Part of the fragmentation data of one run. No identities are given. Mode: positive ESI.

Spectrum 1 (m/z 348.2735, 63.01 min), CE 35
main peaks (>10%): 169.039,194.993,212.802,284.953,299.199,302.731,305.104,317.151,321.119,330.171,331.095
other peaks (<10%): 205.168,211.162,227.166,236.889,239.104,256.760,274.040,275.189,295.065,307.012,313.212,320.098

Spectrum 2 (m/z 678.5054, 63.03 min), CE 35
main peaks (>10%): 304.976,309.373,333.954,507.522,525.144,532.885,541.541,601.211,611.176,615.446,619.243,641.465,661.162,662.407,665.410,670.737,671.534
other peaks (<10%): 210.915,371.254,376.313,589.356,597.059,625.223,635.780,642.991

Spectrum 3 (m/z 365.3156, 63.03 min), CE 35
main peaks (>10%): 348.362

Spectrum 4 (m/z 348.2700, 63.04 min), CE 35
main peaks (>10%): 155.044,157.002,172.948,212.988,283.208,295.303,299.229,307.112,312.202,313.117,330.269,331.253
other peaks (<10%): 129.066,131.158,169.039,199.252,211.197,242.133,245.951,257.247,266.257,276.136,303.323,316.360,329.206

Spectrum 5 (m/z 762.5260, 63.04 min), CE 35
main peaks (>10%): 576.831,577.604,732.244,740.615,744.275,747.472
other peaks (<10%): 477.171,543.073,549.705,597.500,638.387,684.493,713.308,724.588,748.575,749.981

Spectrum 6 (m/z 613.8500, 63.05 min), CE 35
main peaks (>10%): 241.073,246.995,303.294,323.099,329.135,385.200,389.310,432.279,433.044,450.967,453.119,484.480,490.013,492.805,507.177,525.628,539.064,539.878,550.257,552.618,553.314,556.208,563.415,577.394,581.123,583.427,594.174,595.202,595.841,598.497
other peaks (<10%): 369.270,396.233,423.926,441.469,464.264,520.441

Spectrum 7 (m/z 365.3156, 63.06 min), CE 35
main peaks (>10%): 348.385
other peaks (<10%): 330.283

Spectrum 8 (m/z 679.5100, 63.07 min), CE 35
main peaks (>10%): 254.768,311.768,345.425,450.507,463.160,474.520,489.450,499.674,547.680,551.618,553.946,607.184,611.574,615.328,619.200,643.213,646.343,661.278,662.541
other peaks (<10%): 468.460

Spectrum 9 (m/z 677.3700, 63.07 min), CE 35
main peaks (>10%): 313.295,364.312,469.351,482.093,518.256,532.667,546.292,565.456,595.549,631.603,633.168,634.632,639.036,641.214,647.285,658.242,659.408,668.261
other peaks (<10%): 535.662,668.966

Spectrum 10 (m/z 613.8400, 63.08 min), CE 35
main peaks (>10%): 294.249,420.413,432.488,433.350,471.122,479.399,499.465,507.482,532.796,554.537,559.330,573.796,577.105,581.471,585.499,591.885,596.505
other peaks (<10%): 221.984,313.361,373.255,384.365,439.701,441.394,506.529,539.617,552.046,555.368

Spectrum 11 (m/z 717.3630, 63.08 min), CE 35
main peaks (>10%): 555.409,556.496,699.587

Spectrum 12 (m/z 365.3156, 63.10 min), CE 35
main peaks (>10%): 348.353

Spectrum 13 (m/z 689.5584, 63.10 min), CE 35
main peaks (>10%): 527.396,557.401,671.388
other peaks (<10%): 241.929,249.909,369.094,387.764,413.109,433.422,457.786,519.186,542.166,585.146,591.120,601.502,612.695,614.727,626.239,630.911,672.095,673.827

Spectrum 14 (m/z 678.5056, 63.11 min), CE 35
main peaks (>10%): 201.094,427.836,469.677,536.970,587.061,613.263

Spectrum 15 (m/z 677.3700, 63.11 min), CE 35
main peaks (>10%): 319.189,326.995,487.304,488.999,587.550,594.725,596.837,597.566,600.380,615.883,628.082,633.298,635.664,637.350,641.549,643.754,651.646,658.059,659.273,660.391,661.533,663.839
other peaks (<10%): 394.972,416.358,481.252,538.017,614.210,631.524,640.348,662.688

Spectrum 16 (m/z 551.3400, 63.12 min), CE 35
main peaks (>10%): 371.271,389.043,506.273,533.248,542.052
other peaks (<10%): 185.071,221.010,248.263,255.210,309.350,335.755,351.161,393.207,454.831,461.532,465.271,479.539,493.214,504.987,507.386,516.455,521.339,531.303

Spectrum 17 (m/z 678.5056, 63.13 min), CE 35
main peaks (>10%): 311.926,458.206,467.962,570.368,577.665

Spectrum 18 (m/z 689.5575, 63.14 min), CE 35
main peaks (>10%): 339.088,347.231,348.313,365.176,387.410,423.487,434.925,474.792,509.147,527.259,573.264,599.803,652.482,653.168,657.388,668.098,671.496,672.286,675.360
other peaks (<10%): 401.317,528.278,612.115,630.528

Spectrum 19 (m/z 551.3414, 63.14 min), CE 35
main peaks (>10%): 184.086,313.227,355.121,371.310,389.091,533.201,542.875
other peaks (<10%): 314.072,320.838,353.381,379.234,421.222,441.535,450.398,498.606,521.384

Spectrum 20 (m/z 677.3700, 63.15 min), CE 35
main peaks (>10%): 380.233,540.035,579.398,622.363,625.116,641.344,658.659,659.434,668.531

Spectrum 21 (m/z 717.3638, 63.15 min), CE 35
main peaks (>10%): 555.510,556.442
other peaks (<10%): 700.172

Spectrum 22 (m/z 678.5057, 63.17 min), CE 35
main peaks (>10%): 210.898,320.761,429.783,450.442,495.413,580.970,591.541,614.225,636.470,661.747

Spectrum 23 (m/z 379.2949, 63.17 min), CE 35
main peaks (>10%): 362.243

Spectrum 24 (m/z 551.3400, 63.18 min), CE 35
main peaks (>10%): 184.077,242.004,353.390,371.288,389.151,420.926,441.379,515.360,532.414,533.289,542.194
other peaks (<10%): 175.124,265.219,329.678,335.168,351.241,369.360,426.734,430.888,434.881,443.044,464.419,479.470,501.228,502.050,502.812,520.247,526.162,534.303

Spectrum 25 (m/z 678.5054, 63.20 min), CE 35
main peaks (>10%): 249.287,468.662,495.877,498.341,545.294

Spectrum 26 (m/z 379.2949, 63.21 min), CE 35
main peaks (>10%): 362.234

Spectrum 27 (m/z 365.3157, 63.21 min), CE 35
main peaks (>10%): 348.344,349.411

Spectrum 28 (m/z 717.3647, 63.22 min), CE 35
main peaks (>10%): 555.478,556.432
other peaks (<10%): 521.874,550.464,699.486

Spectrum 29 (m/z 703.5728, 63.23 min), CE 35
main peaks (>10%): 190.872,650.016,685.519,686.442
other peaks (<10%): 329.291,535.902,627.254

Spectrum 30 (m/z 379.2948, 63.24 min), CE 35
main peaks (>10%): 362.314

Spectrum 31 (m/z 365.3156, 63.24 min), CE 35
main peaks (>10%): 348.352,349.348
other peaks (<10%): 285.246

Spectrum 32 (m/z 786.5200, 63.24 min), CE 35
main peaks (>10%): 601.563
other peaks (<10%): 519.208,663.557,740.334,745.427,747.124,748.370,750.375,754.395,767.364

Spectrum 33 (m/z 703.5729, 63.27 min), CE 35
main peaks (>10%): 326.914,375.370,403.330,523.991,537.449,549.433,567.218,589.286,607.308,614.775,686.634,687.803
other peaks (<10%): 367.007,385.444,489.378,493.282,548.173,575.896,631.336,634.487,649.158,669.238

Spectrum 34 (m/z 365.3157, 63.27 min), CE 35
main peaks (>10%): 347.736,349.426
other peaks (<10%): 285.156

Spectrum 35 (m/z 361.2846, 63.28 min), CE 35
main peaks (>10%): 255.206,326.378,343.272,344.323
other peaks (<10%): 142.092,211.216,272.229

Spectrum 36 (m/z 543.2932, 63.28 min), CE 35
main peaks (>10%): 279.245,507.490,525.377
other peaks (<10%): 217.151,353.220,371.379,424.771,506.856,524.669

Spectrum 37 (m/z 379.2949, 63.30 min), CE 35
main peaks (>10%): 361.287

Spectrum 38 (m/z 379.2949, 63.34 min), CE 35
main peaks (>10%): 361.288

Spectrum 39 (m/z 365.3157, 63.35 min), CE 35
main peaks (>10%): 349.345

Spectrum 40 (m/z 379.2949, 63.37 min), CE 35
main peaks (>10%): 361.259

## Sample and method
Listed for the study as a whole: food metagenome, blank sample
MS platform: LTQ-FT (Thermo Fisher Scientific)
This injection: organism: food metagenome; food: Bread
Project: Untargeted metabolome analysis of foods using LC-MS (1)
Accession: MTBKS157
